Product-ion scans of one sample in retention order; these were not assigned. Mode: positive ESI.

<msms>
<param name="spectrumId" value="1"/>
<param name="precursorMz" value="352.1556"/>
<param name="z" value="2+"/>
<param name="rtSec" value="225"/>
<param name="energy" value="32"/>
<moz>56.050 70.066 72.081 84.045 84.081 86.097 92.792 102.055 110.071 129.103 130.050 136.077 151.086 202.616 221.076 222.657 265.062 278.187 278.694 295.154 308.105 330.822 340.826 343.187 346.503 346.837 402.700</moz>
<height>14 16 22 100 39 50 13 37 46 45 19 18 17 14 59 23 21 18 18 63 19 16 25 17 63 34 15</height>
</msms>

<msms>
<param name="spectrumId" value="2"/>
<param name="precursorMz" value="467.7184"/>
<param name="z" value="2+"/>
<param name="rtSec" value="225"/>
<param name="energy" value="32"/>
<moz>69.070 70.065 72.081 84.045 84.081 86.097 90.252 105.065 110.071 129.102 584.934</moz>
<height>17 85 17 22 23 100 16 19 97 31 24</height>
</msms>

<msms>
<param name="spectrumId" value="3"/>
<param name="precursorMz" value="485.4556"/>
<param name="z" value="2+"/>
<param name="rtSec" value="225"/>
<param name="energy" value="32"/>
<moz>72.081 84.045 84.081 101.071 110.072 129.103 136.075 164.120 182.082 195.063 196.066 209.141 237.133 254.136 255.139 481.972 485.456</moz>
<height>4 11 4 3 41 4 9 4 5 88 4 8 5 100 3 4 4</height>
</msms>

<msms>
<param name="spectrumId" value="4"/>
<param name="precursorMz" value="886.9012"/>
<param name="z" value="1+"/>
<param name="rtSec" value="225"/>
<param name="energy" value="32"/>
<moz>79.164 110.071 118.047 452.637</moz>
<height>54 100 51 58</height>
</msms>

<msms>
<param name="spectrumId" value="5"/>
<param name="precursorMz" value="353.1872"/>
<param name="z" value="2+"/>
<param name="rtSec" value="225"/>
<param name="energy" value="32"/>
<moz>70.029 70.065 84.081 88.039 129.103 130.066 132.081 143.045 147.113 158.085 159.092 169.076 170.060 175.119 187.087 241.129 274.118 276.166 284.105 287.159 295.673 296.176 302.113 344.181 344.677 353.187 404.261 405.264</moz>
<height>7 7 14 22 8 37 36 28 8 9 27 10 11 8 9 8 43 39 7 12 33 9 7 9 12 100 60 9</height>
</msms>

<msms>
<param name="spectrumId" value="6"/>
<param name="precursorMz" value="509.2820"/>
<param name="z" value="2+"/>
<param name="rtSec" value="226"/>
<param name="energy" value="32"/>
<moz>72.081 84.044 84.081 86.096 129.102 130.050 130.106 147.076 185.165 186.124 213.160 222.123 234.108 240.134 258.145 270.182 297.154 315.168 335.206 353.219 371.228 419.226 500.278 500.779 509.283 548.267 647.336 760.423</moz>
<height>4 5 26 7 100 5 4 8 6 15 3 8 7 30 7 3 5 3 5 7 10 9 22 10 47 10 11 9</height>
</msms>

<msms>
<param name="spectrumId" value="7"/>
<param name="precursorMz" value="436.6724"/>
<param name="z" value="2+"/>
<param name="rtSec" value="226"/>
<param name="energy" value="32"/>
<moz>70.065 76.039 84.045 101.071 110.071 129.066 136.075 139.050 145.061 157.098 163.072 169.061 181.061 185.091 199.071 209.055 227.065 238.082 242.119 244.091 260.125 283.104 347.156 355.124 412.145 595.206 596.197 613.224</moz>
<height>100 20 53 31 8 8 13 7 13 16 27 9 27 20 17 10 40 10 10 15 40 10 12 30 8 7 7 14</height>
</msms>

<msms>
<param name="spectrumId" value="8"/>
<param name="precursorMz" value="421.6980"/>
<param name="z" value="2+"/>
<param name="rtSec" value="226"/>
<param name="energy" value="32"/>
<moz>60.045 74.060 84.044 84.081 101.071 102.055 106.050 120.081 129.102 140.071 168.065 185.092 186.126 203.103 204.105 216.135 231.098 253.119 301.153 346.174 355.178 360.181 412.693 421.697 479.261 507.256 612.298 613.303</moz>
<height>20 66 19 40 11 13 66 68 62 34 23 21 8 100 7 15 49 8 7 9 14 6 13 15 9 7 46 11</height>
</msms>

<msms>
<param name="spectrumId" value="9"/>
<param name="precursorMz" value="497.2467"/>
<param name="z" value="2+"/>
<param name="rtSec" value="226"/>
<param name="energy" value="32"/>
<moz>84.044 86.096 101.071 110.071 130.050 147.077 241.082 257.124 258.108 268.140 316.668 351.182 360.182 368.700 388.174 405.199 415.206 424.214 479.730 488.734 489.232 497.247 518.287 575.302 632.325 701.355 719.355 847.415</moz>
<height>51 17 26 31 49 55 13 8 13 32 10 9 14 9 18 22 11 14 7 30 11 100 15 9 10 8 9 15</height>
</msms>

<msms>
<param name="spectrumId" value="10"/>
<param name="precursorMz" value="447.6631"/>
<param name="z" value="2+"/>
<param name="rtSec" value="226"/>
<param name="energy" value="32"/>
<moz>70.065 72.081 76.039 84.045 88.039 101.071 110.071 136.075 159.077 181.061 185.053 199.071 209.056 227.065 244.091 260.124 282.106 355.123 369.139 381.148 447.659 483.176 540.205 558.905 564.580 607.204 635.190 651.225</moz>
<height>84 100 26 73 26 57 37 28 18 35 39 17 14 51 21 21 30 35 59 14 13 13 61 17 25 17 14 14</height>
</msms>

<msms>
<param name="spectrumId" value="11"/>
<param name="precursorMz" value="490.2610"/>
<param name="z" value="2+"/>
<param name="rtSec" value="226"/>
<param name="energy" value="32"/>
<moz>72.081 78.321 84.045 84.081 93.228 110.071 126.056 129.102 130.050 138.056 147.075 166.931 186.082 186.125 201.123 220.108 234.107 237.134 257.161 259.114 302.775 344.193 365.014 481.752 490.266 682.371</moz>
<height>11 7 16 32 6 54 13 100 11 9 9 8 7 22 15 8 7 13 19 16 15 21 8 9 97 12</height>
</msms>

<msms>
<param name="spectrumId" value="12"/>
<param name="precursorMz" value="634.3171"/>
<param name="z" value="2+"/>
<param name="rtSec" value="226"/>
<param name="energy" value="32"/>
<moz>102.055 110.071 129.102 130.050 140.070 147.077 186.124 195.087 213.087 217.081 234.108 240.136 241.083 251.151 323.182 362.206 419.222 546.256 546.583 556.284 561.288 625.306 625.807 634.317 669.365 694.347 712.354 849.408</moz>
<height>10 17 29 7 3 8 6 7 2 4 8 5 2 2 4 2 6 4 2 8 3 4 4 100 2 3 4 2</height>
</msms>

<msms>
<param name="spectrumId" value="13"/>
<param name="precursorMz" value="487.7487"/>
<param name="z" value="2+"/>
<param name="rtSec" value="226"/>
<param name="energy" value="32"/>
<moz>72.081 84.044 84.081 87.055 88.039 101.071 110.071 127.050 129.102 130.050 144.077 147.077 172.072 199.071 209.093 212.103 217.082 226.118 234.108 239.151 240.134 254.112 271.140 355.162 576.297 687.331 704.357 741.390</moz>
<height>70 36 23 20 50 27 17 17 42 67 30 100 78 11 12 13 18 23 55 15 17 17 56 11 16 12 33 13</height>
</msms>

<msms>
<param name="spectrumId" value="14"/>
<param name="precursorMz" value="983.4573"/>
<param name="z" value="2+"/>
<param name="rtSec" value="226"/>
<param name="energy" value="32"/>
<moz>157.097 167.093 185.091 187.144 195.088 209.092 226.123 244.093 295.142 314.141 428.178 758.347 814.860 815.359 823.864 865.419 867.401 867.861 876.386 876.883 930.440 930.927 974.444 974.940 983.448 1016.426 1067.512 1751.734</moz>
<height>2 2 1 12 4 1 2 1 2 2 4 2 2 2 2 2 2 2 18 9 2 2 2 3 100 1 2 2</height>
</msms>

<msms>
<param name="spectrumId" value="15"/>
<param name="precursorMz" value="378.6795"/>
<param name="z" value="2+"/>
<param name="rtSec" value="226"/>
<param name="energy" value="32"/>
<moz>58.035 64.457 70.065 70.074 74.060 84.044 84.081 87.320 88.947 101.071 102.055 110.072 129.102 156.077 203.103 231.096 302.786 312.168 378.679</moz>
<height>15 15 63 14 25 49 45 16 15 30 34 100 37 51 36 24 23 17 77</height>
</msms>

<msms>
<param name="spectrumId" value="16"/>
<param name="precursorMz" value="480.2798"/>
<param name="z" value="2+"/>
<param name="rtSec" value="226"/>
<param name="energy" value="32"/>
<moz>72.081 84.044 84.081 86.097 88.039 110.071 129.102 130.050 133.061 147.077 185.165 186.124 222.123 234.106 240.135 257.161 258.145 335.208 344.191 353.218 371.228 419.225 471.273 471.768 480.281 490.263 589.328 702.404</moz>
<height>5 8 31 8 6 25 100 4 5 7 6 18 7 7 24 6 7 6 5 7 10 10 16 5 27 14 9 8</height>
</msms>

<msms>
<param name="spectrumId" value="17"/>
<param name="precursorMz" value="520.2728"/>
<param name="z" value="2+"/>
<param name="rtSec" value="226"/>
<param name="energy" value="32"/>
<moz>84.044 84.081 100.944 101.071 110.071 110.097 120.081 129.103 132.082 136.078 146.098 147.076 155.117 187.108 203.120 231.117 383.128 474.895 480.591 480.926 499.921 500.254 505.596 505.929 506.263 511.256 511.757 520.267</moz>
<height>19 36 5 18 49 9 41 60 5 6 10 7 5 6 7 7 6 7 8 8 12 9 100 90 27 14 8 43</height>
</msms>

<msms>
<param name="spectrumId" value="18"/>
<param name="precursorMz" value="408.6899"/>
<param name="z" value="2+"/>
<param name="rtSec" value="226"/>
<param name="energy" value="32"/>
<moz>72.081 84.044 84.081 88.040 101.071 102.055 110.059 114.055 128.070 129.102 134.044 199.071 225.087 239.151 240.134 243.098 252.134 262.140 271.093 328.112 363.168 372.184 373.175 390.198 399.184 400.186 408.691 546.288</moz>
<height>22 28 39 8 17 18 11 15 19 100 10 7 11 15 29 39 7 23 40 31 19 8 15 7 10 7 43 13</height>
</msms>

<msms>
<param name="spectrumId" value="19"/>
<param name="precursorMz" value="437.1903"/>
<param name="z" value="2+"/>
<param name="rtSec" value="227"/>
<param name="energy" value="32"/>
<moz>70.065 76.039 84.044 101.071 110.072 129.067 136.076 145.061 157.097 163.072 169.061 181.060 185.091 199.072 209.057 227.065 242.115 244.093 251.153 260.124 283.106 329.143 347.160 355.126 412.142 437.193 595.207 613.221</moz>
<height>100 20 53 32 14 10 14 14 20 28 8 24 19 14 10 35 11 14 9 33 11 7 11 27 8 21 7 10</height>
</msms>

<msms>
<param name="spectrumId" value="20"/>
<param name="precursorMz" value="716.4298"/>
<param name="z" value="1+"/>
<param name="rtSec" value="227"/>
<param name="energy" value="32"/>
<moz>100.501 149.382 151.716 216.932</moz>
<height>91 88 100 85</height>
</msms>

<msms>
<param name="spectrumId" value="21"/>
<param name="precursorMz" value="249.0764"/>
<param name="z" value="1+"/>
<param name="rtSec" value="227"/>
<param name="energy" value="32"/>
<moz>203.088 231.066 249.076</moz>
<height>1 5 100</height>
</msms>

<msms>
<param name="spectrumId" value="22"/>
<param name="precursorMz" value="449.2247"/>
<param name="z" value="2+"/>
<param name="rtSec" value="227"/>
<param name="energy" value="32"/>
<moz>70.029 72.081 84.044 84.081 87.055 110.071 126.055 129.103 136.074 156.076 159.077 165.055 182.081 187.107 201.124 229.118 246.146 335.171 360.650 426.217 427.167 449.226 526.572 558.916 564.585 564.917 565.251 669.323</moz>
<height>8 100 15 5 4 47 5 5 17 23 19 5 7 4 10 8 6 11 5 4 15 80 4 6 16 12 5 5</height>
</msms>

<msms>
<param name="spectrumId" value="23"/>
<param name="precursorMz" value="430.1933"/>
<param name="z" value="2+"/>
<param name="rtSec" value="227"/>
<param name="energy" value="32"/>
<moz>72.081 84.044 84.081 87.056 88.039 101.071 102.055 110.071 129.102 134.045 154.050 173.092 239.152 240.134 242.113 252.134 262.139 270.109 327.130 363.166 372.187 373.169 381.176 389.142 390.201 407.158 425.168 546.293</moz>
<height>23 37 44 13 10 19 12 8 100 21 29 9 17 31 8 11 32 12 15 18 14 25 11 9 13 12 9 13</height>
</msms>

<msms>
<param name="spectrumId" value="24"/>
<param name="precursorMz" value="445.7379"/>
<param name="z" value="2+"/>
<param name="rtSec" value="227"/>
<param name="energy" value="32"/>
<moz>70.065 74.060 84.044 84.081 86.096 98.061 102.055 110.071 112.087 115.087 116.071 129.102 143.082 161.093 166.113 171.076 175.119 187.145 189.087 222.655 230.635 265.045 287.177 380.194 389.194 389.696 445.738 685.362</moz>
<height>10 3 4 3 5 2 4 3 4 3 10 3 5 4 3 4 4 3 3 6 2 2 6 2 25 8 100 3</height>
</msms>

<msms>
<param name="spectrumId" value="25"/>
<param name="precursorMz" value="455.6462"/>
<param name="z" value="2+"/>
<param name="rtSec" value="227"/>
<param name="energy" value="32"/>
<moz>70.066 84.044 86.096 101.071 110.072 132.985 172.905 216.037 229.474 254.967 260.993 279.004 297.014 302.789 349.050 367.054 418.118 437.097 438.098 455.648 489.518 756.571</moz>
<height>11 20 10 11 27 9 10 15 11 14 16 29 19 9 21 39 12 71 15 100 12 12</height>
</msms>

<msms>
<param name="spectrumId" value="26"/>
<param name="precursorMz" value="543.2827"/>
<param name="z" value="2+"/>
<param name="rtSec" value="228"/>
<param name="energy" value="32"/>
<moz>84.044 84.081 87.539 101.070 102.054 110.071 129.067 129.103 164.119 166.060 187.144 195.086 209.138 216.133 216.737 220.108 237.088 237.134 238.142 295.980 332.671 493.749 525.765 534.278 543.286 849.406</moz>
<height>18 30 8 10 8 84 8 38 11 36 11 12 9 15 9 22 8 51 9 8 10 27 16 9 100 24</height>
</msms>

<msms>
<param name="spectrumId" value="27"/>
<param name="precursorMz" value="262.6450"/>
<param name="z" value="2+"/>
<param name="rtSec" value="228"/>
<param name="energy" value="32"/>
<moz>60.045 70.029 70.065 86.096 87.055 110.071 128.108 155.118 166.061 173.129 174.131 178.134 187.108 188.110 223.156 231.066 234.123 235.119 245.080 251.150 252.152 262.647 288.146 306.156 320.172 324.166 338.183 437.251</moz>
<height>100 12 45 23 7 81 5 5 27 72 4 11 93 6 15 36 28 19 6 75 9 6 16 19 7 27 5 11</height>
</msms>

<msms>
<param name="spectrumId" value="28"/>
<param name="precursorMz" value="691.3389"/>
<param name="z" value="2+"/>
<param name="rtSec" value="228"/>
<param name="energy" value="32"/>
<moz>101.071 110.071 129.103 157.096 183.147 211.145 216.098 218.151 239.149 249.102 402.493 448.796 634.793 635.296 646.822 691.341</moz>
<height>3 19 9 5 4 5 6 6 4 4 4 4 20 6 4 100</height>
</msms>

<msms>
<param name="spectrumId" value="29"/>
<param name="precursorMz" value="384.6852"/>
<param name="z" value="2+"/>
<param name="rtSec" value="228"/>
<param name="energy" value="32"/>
<moz>70.065 84.045 110.072 250.115 302.759 302.821</moz>
<height>100 84 83 60 84 81</height>
</msms>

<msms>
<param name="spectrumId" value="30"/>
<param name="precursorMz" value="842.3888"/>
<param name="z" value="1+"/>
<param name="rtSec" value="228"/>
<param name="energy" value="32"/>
<moz>78.111 84.080 129.103 138.056 440.285</moz>
<height>30 37 62 100 34</height>
</msms>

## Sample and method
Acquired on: Thermo Q Exactive HF-X Orbitrap
Study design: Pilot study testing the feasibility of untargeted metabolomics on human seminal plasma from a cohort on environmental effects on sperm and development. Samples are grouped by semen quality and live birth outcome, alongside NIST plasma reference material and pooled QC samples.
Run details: run type: pooled QC; chromatography: Reversed phase; Acquity UPLC HSS T3 C18 (100 x 2.1mm, 1.8um); material: Seminal plasma
Study: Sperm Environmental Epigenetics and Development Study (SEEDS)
